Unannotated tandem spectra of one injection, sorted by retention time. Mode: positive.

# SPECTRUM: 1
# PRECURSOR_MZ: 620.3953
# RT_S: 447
m/z          rel_int
103.083      2
117.097      2
131.075      14
165.096      2
189.119      2
195.011      1
201.104      2
288.159      1
371.217      1
540.008      2
584.385      21
584.884      12
585.384      6
585.883      3
586.386      1
617.409      2
618.411      1
620.394      100
$$$$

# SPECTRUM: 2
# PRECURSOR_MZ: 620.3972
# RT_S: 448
m/z          rel_int
103.082      2
117.096      3
131.076      8
133.089      1
165.096      3
175.137      1
195.007      2
201.099      2
230.124      3
353.200      4
371.214      2
584.383      16
584.885      8
585.388      5
585.887      2
617.402      3
618.409      2
620.395      100
$$$$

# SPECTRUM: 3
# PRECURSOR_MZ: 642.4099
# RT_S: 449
m/z          rel_int
117.097      5
131.076      5
165.095      15
166.098      2
175.139      3
189.117      2
199.027      2
233.179      1
369.171      1
391.199      1
469.366      19
470.377      4
606.399      7
606.902      5
607.400      1
613.401      2
613.906      1
642.408      100
$$$$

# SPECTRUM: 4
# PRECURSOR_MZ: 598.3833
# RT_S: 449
m/z          rel_int
99.087       1
103.081      1
117.095      2
131.076      7
135.123      1
175.139      2
201.099      1
230.122      1
327.181      1
362.197      1
403.363      1
419.229      1
562.373      14
562.872      8
563.326      1
563.374      3
569.384      1
598.383      100
$$$$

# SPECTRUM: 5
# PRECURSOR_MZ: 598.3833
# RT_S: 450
m/z          rel_int
99.088       1
117.097      4
123.049      1
131.076      4
175.138      3
230.121      1
233.178      1
259.145      1
313.203      1
361.184      1
419.227      2
477.275      1
562.370      8
562.874      8
563.374      4
563.875      1
569.381      1
598.382      100
$$$$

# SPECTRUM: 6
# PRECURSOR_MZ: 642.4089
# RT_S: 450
m/z          rel_int
103.080      1
117.098      3
131.075      2
133.090      1
157.108      1
165.096      6
175.137      3
255.163      1
469.367      11
470.370      2
507.276      1
606.400      4
606.892      1
607.407      1
607.914      1
613.407      2
613.905      1
642.409      100
$$$$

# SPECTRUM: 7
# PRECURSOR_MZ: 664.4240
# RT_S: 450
m/z          rel_int
81.040       2
87.052       1
117.096      4
131.075      3
175.139      2
177.119      2
233.177      2
319.138      2
377.189      2
628.397      2
628.876      2
628.912      2
629.424      2
635.420      3
635.920      2
661.459      2
662.401      2
664.421      100
$$$$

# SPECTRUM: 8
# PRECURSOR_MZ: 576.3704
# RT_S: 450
m/z          rel_int
87.050       1
103.047      1
108.090      1
117.098      2
131.076      9
175.138      2
259.141      2
540.359      14
540.850      7
541.360      4
547.863      2
572.837      1
573.362      2
574.364      1
576.368      100
$$$$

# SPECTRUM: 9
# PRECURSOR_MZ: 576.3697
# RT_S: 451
m/z          rel_int
87.050       2
103.081      1
108.093      1
115.081      2
117.095      3
131.075      3
157.129      1
175.139      1
230.122      1
233.179      1
317.159      1
540.361      9
540.862      4
541.359      1
545.379      1
547.371      3
547.873      1
576.369      100
$$$$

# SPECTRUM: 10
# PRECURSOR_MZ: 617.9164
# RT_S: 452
m/z          rel_int
87.054       25
117.097      100
131.076      61
157.111      23
165.088      24
175.137      46
191.096      23
313.202      38
405.211      42
579.340      31
584.361      28
584.890      40
591.390      64
591.891      32
614.406      45
614.916      27
615.392      24
616.341      60
$$$$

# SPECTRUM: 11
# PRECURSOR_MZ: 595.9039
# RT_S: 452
m/z          rel_int
103.045      25
117.098      90
131.077      40
175.137      100
233.180      30
303.145      42
313.202      32
361.185      53
389.255      27
419.229      63
457.326      30
477.262      27
562.375      57
562.880      42
563.381      30
569.380      94
569.876      38
593.357      33
$$$$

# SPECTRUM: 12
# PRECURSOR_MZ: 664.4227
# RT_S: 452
m/z          rel_int
103.044      2
117.099      5
131.079      2
175.139      5
319.140      2
331.208      2
377.181      3
429.291      2
435.223      2
628.381      4
628.884      3
629.382      2
635.412      2
635.919      2
661.427      2
661.465      3
662.398      8
664.419      100
$$$$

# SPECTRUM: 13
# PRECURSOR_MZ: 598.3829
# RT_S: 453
m/z          rel_int
103.044      1
117.098      3
131.076      1
175.138      2
303.143      1
313.200      1
331.211      1
361.186      2
389.258      1
419.227      1
477.265      1
535.307      1
562.371      2
562.879      1
569.381      3
569.881      1
593.349      1
598.382      100
$$$$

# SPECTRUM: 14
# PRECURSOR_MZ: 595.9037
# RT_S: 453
m/z          rel_int
103.046      37
117.098      88
131.077      34
147.069      30
157.124      34
175.138      56
233.181      41
303.143      38
313.199      27
361.184      43
419.230      41
477.268      44
535.318      30
562.369      65
569.381      100
569.881      47
592.392      44
593.350      31
$$$$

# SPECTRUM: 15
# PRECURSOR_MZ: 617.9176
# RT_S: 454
m/z          rel_int
117.097      93
131.075      54
157.126      30
175.139      69
186.129      30
289.129      29
347.174      70
405.212      37
463.255      69
521.297      32
540.008      36
584.391      55
584.880      49
591.385      91
592.392      35
614.413      100
614.912      37
616.332      41
$$$$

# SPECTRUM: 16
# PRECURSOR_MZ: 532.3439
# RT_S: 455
m/z          rel_int
117.097      3
131.074      6
313.196      2
447.299      2
471.250      2
496.331      51
496.836      26
497.333      10
497.843      3
532.344      100
$$$$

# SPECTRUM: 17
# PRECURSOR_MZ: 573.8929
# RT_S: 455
m/z          rel_int
99.087       22
103.045      33
117.096      98
131.077      29
157.112      24
157.131      23
161.090      26
175.137      57
233.179      26
313.201      31
375.203      45
433.246      28
491.279      33
540.353      36
540.859      24
547.364      100
547.869      34
549.329      32
$$$$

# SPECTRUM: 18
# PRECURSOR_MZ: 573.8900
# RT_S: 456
m/z          rel_int
59.058       34
81.038       36
99.087       30
103.046      53
117.097      91
131.077      47
175.139      48
317.161      30
375.200      69
389.253      35
433.247      75
491.283      63
540.352      53
540.857      43
547.364      100
547.864      47
549.327      33
572.338      27
$$$$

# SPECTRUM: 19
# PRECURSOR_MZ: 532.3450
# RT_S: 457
m/z          rel_int
131.076      3
496.331      35
496.837      24
497.336      9
497.842      3
529.356      3
532.344      100
$$$$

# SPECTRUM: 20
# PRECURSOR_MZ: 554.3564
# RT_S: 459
m/z          rel_int
117.060      2
117.096      3
131.075      1
142.942      1
175.137      1
313.199      1
331.174      2
389.218      2
505.302      2
525.351      6
525.856      4
526.354      1
526.860      1
551.343      1
551.686      1
554.355      100
$$$$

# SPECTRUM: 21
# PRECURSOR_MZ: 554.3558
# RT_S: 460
m/z          rel_int
99.087       1
117.100      1
142.943      1
157.107      1
175.139      2
233.176      1
255.162      1
313.202      1
331.174      1
389.220      2
447.256      2
448.260      1
505.299      1
516.335      1
518.347      1
525.348      3
525.852      1
554.356      100
$$$$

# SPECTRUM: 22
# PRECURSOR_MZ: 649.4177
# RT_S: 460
m/z          rel_int
81.038       1
103.084      2
117.096      5
131.076      16
175.140      2
189.119      2
233.181      3
259.142      1
279.237      2
613.358      2
613.404      11
613.907      14
614.412      4
614.906      2
646.392      2
646.485      2
647.413      3
649.415      100
$$$$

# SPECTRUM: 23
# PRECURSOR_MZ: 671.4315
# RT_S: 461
m/z          rel_int
87.052       1
103.045      1
115.081      1
117.097      3
118.101      1
131.078      3
133.091      1
175.137      3
233.179      2
333.154      1
487.323      1
623.364      2
635.421      6
635.920      3
636.424      1
636.923      1
642.429      1
671.431      100
$$$$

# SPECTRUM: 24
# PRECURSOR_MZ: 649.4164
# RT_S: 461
m/z          rel_int
103.084      1
117.096      6
131.076      5
132.081      1
175.135      1
233.181      2
279.233      2
291.220      1
313.202      1
579.336      1
613.410      7
613.902      7
614.410      3
620.405      2
646.375      1
647.366      2
647.445      3
649.416      100
$$$$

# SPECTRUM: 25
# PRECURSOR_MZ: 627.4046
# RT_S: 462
m/z          rel_int
99.088       2
103.046      1
117.098      4
131.076      6
175.137      3
233.177      2
259.143      1
303.147      1
361.186      1
533.851      1
567.371      1
591.393      6
591.895      7
592.403      3
592.894      1
598.904      1
625.414      1
627.403      100
$$$$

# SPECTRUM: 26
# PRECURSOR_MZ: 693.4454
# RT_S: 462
m/z          rel_int
87.052       1
117.097      5
131.077      2
175.136      4
233.175      2
389.251      2
435.221      2
447.294      1
493.273      2
551.303      2
657.420      2
657.895      1
664.448      1
667.393      1
690.437      2
691.422      2
691.469      1
693.443      100
$$$$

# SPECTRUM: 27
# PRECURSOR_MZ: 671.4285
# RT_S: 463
m/z          rel_int
103.046      1
117.098      6
131.077      1
175.137      3
233.177      1
313.202      1
331.213      1
333.152      1
348.292      2
389.255      2
391.200      1
449.237      2
565.326      2
623.358      1
635.919      2
642.432      2
642.927      2
671.429      100
$$$$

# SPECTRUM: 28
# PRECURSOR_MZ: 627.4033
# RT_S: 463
m/z          rel_int
115.082      1
117.097      4
131.075      1
175.138      3
233.178      2
313.202      1
361.191      1
362.197      1
371.247      1
477.267      1
487.329      1
535.310      1
591.391      3
591.899      2
593.352      1
598.398      2
598.906      2
627.404      100
$$$$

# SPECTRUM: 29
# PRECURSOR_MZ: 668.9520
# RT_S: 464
m/z          rel_int
117.098      85
131.077      22
175.137      67
186.129      22
233.181      32
333.156      24
348.283      33
389.254      21
391.194      26
507.281      22
565.319      21
623.357      43
635.411      19
642.423      27
642.933      31
643.439      21
665.438      100
665.944      31
$$$$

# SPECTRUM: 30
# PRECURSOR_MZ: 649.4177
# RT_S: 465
m/z          rel_int
103.045      2
117.097      4
157.125      1
175.137      3
186.128      1
233.179      2
313.207      2
331.211      1
405.212      1
429.281      1
463.252      1
521.293      1
579.337      2
613.912      1
620.412      2
620.915      1
637.382      1
649.417      100
$$$$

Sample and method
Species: Mus musculus
Acquired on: impact
Study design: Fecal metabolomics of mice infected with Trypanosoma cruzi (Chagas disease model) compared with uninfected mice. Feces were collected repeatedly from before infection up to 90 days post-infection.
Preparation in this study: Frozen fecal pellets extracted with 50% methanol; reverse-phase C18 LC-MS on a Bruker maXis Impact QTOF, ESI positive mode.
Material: feces
Infection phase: post
Latitude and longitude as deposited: 32.84 N, 117.26 W
Health: Chagas disease (infected)
Extract: 50% methanol
Method: LC-MS C18 positive ESI, maXis Impact
Treatment: Trypanosoma cruzi infection (CL+Luc)
Time: day 7 post-infection
Keywords: Chagas, fecal, Trypanosoma cruzi
